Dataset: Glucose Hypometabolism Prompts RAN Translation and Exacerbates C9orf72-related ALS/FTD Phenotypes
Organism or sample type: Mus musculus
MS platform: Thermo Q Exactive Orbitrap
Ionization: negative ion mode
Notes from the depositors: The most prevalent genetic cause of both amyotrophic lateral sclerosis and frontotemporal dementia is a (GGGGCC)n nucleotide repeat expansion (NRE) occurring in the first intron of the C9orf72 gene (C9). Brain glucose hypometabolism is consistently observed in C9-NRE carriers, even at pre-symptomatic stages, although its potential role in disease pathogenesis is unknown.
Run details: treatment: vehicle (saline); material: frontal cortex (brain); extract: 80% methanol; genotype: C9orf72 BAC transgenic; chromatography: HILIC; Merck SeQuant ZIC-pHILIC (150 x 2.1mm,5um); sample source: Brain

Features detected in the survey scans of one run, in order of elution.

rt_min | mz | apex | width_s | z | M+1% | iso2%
7.05 | 254.080 | 2.4e5 | 10 | 1 | 9 | 38
7.05 | 321.080 | 8.8e4 | 10 | - | - | -
7.05 | 494.169 | 6.7e4 | 10 | - | - | -
7.05 | 330.085 | 6.5e4 | 10 | - | - | -
7.05 | 445.199 | 4.8e4 | 9 | - | - | -
7.05 | 240.969 | 4.3e4 | 152 | - | - | -
7.05 | 218.112 | 4.0e4 | 10 | - | - | -
7.05 | 284.992 | 2.4e4 | 10 | - | - | -
7.05 | 325.032 | 2.4e4 | 21 | - | - | -
7.05 | 170.082 | 2.1e4 | 65 | - | - | -
7.05 | 394.124 | 2.1e4 | 9 | - | - | -
7.05 | 493.173 | 2.0e4 | 9 | - | - | -
7.07 | 825.216 | 1.3e5 | 11 | - | - | -
7.07 | 425.062 | 8.4e4 | 20 | 1 | 16 | -
7.07 | 146.082 | 5.6e4 | 11 | - | - | -
7.07 | 633.121 | 5.0e4 | 13 | - | - | -
7.07 | 119.030 | 3.7e4 | 43 | - | - | -
7.07 | 244.099 | 3.2e4 | 12 | - | - | -
7.07 | 754.264 | 3.1e4 | 9 | - | - | -
7.07 | 158.989 | 2.7e4 | 46 | - | - | -
7.07 | 165.030 | 2.5e4 | 59 | - | - | -
7.07 | 409.085 | 2.5e4 | 17 | - | - | -
7.07 | 219.101 | 2.4e4 | 12 | - | - | -
7.09 | 409.146 | 9.6e4 | 10 | 1 | 13 | -
7.09 | 133.050 | 8.5e4 | 14 | - | - | -
7.09 | 400.054 | 6.8e4 | 12 | - | - | -
7.09 | 508.165 | 4.2e4 | 11 | - | - | -
7.09 | 318.028 | 3.2e4 | 9 | - | - | -
7.09 | 221.024 | 3.0e4 | 115 | - | - | -
7.09 | 372.970 | 2.8e4 | 35 | - | - | -
7.09 | 459.100 | 2.6e4 | 12 | - | - | -
7.09 | 559.141 | 2.2e4 | 11 | - | - | -
7.09 | 213.026 | 2.2e4 | 142 | - | - | -
7.11 | 392.068 | 2.0e5 | 11 | 1 | 18 | -
7.11 | 303.002 | 7.2e4 | 12 | - | - | -
7.11 | 300.106 | 5.0e4 | 11 | - | - | -
7.11 | 112.971 | 2.7e4 | 12 | - | - | -
7.11 | 109.029 | 2.5e4 | 153 | - | - | -
7.11 | 129.030 | 2.3e4 | 56 | - | - | -
7.11 | 399.057 | 2.0e4 | 7 | - | - | -
